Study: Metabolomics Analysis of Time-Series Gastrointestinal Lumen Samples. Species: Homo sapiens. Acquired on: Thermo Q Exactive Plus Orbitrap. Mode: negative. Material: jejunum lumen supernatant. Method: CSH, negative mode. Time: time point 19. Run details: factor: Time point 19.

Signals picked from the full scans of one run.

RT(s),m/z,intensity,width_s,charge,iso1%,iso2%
4,212.0479,1.2e5,6,-,-,-
4,415.3045,1.1e5,4,-,-,-
4,282.2504,9.9e4,7,-,-,-
5,114.9344,4.7e5,7,-,-,-
5,211.9299,8.6e4,3,-,-,-
6,139.0052,1.8e5,11,-,-,-
6,202.9857,1.4e5,19,-,-,-
7,201.0238,9.9e4,4,-,-,-
7,125.8981,1.8e5,8,-,-,-
7,118.0280,1.1e5,5,-,-,-
8,238.9103,1.1e5,4,-,-,-
8,154.9418,5.6e4,7,-,-,-
9,211.2221,1.0e5,6,-,-,-
9,212.0510,1.6e5,10,-,-,-
9,177.9472,9.2e4,5,-,-,-
9,364.8873,8.4e4,4,-,-,-
10,434.9299,1.1e5,3,-,-,-
10,213.0885,1.1e5,7,-,-,-
11,213.0179,1.1e5,5,-,-,-
11,234.8704,9.1e4,5,-,-,-
11,123.9002,4.4e5,12,-,-,-
11,287.9100,1.1e5,6,-,-,-
12,377.2708,1.3e5,3,-,-,-
12,278.9259,9.2e4,12,-,-,-
13,149.9429,8.8e4,4,-,-,-
13,222.9507,9.2e4,3,-,-,-
13,215.0807,6.3e4,14,-,-,-
14,137.0257,2.8e5,7,-,-,-
14,135.0341,1.9e5,18,-,-,-
15,147.9447,1.6e5,9,-,-,-
15,220.9548,1.1e5,8,-,-,-
15,166.0312,1.6e5,13,-,-,-
15,118.9678,1.0e5,5,-,-,-
16,236.8688,8.1e4,2,-,-,-
16,490.8707,6.6e4,7,-,-,-
17,262.0196,1.3e5,10,-,-,-
17,237.8697,1.2e5,11,-,-,-
17,381.0072,8.0e4,6,-,-,-
18,209.9329,1.3e5,4,-,-,-
18,197.0470,8.3e4,13,-,-,-
19,139.0052,1.7e5,2,-,-,-
19,235.9518,8.0e4,2,-,-,-
20,215.0808,9.4e4,5,-,-,-
21,212.9257,3.6e5,7,-,-,-
22,276.9301,4.9e5,1,-,-,-
22,155.0080,3.8e5,2,-,-,-
22,199.9520,3.1e5,2,-,-,-
22,134.8634,3.0e5,3,-,-,-
22,290.9016,2.9e5,2,-,-,-
22,567.2031,2.3e5,1,-,-,-
22,136.8611,1.5e5,2,-,-,-
22,127.8955,1.5e5,4,-,-,-
22,238.9104,1.4e5,2,-,-,-
22,231.0856,1.2e5,2,-,-,-
22,199.8033,4.6e5,2,-,-,-
22,132.8660,4.5e5,3,-,-,-
22,125.8984,3.8e5,12,-,-,-
22,212.0512,1.9e5,7,-,-,-
22,145.0488,1.7e5,2,-,-,-
22,227.0909,1.7e5,2,-,-,-
22,159.0647,1.3e5,3,-,-,-
23,167.8350,5.0e5,3,-,-,-
23,172.9895,3.6e5,2,-,-,-
23,431.2266,2.9e5,2,-,-,-
23,137.0338,2.5e5,2,-,-,-
23,551.3020,2.3e5,2,-,-,-
23,125.0954,2.1e5,2,-,-,-
23,294.1366,2.1e5,1,-,-,-
23,261.1331,2.0e5,2,-,-,-
23,185.0262,1.9e5,2,-,-,-
23,211.0960,1.8e5,2,-,-,-
23,273.1332,1.3e5,2,-,-,-
23,417.2108,1.1e5,2,-,-,-
23,242.9839,1.0e5,4,-,-,-
23,171.8297,3.5e5,3,-,-,-
23,172.0962,3.3e5,3,-,-,-
23,556.3289,2.6e5,2,-,-,-
23,160.8665,2.2e5,5,-,-,-
23,315.1794,1.9e5,2,-,-,-
23,129.0539,1.6e5,2,-,-,-
23,283.1089,1.5e5,2,-,-,-
23,257.1385,1.3e5,2,-,-,-
23,143.0695,1.3e5,4,-,-,-
23,121.0277,1.3e5,4,-,-,-
24,168.9735,4.8e5,3,-,-,-
24,496.2716,4.2e5,2,-,-,-
24,124.9666,3.9e5,3,-,-,-
24,265.1464,3.0e5,2,-,-,-
24,139.0052,2.8e5,3,-,-,-
24,143.1059,2.1e5,3,-,-,-
24,159.1009,2.0e5,3,-,-,-
24,124.5716,1.8e5,2,-,-,-
24,141.9807,1.7e5,2,-,-,-
24,279.0375,4.4e5,2,-,-,-
24,297.1514,4.2e5,2,-,-,-
24,401.1280,3.9e5,2,-,-,-
24,166.9778,3.8e5,2,-,-,-
24,158.8691,3.1e5,5,-,-,-
24,243.0608,3.1e5,2,-,-,-
24,167.9772,3.1e5,4,-,-,-
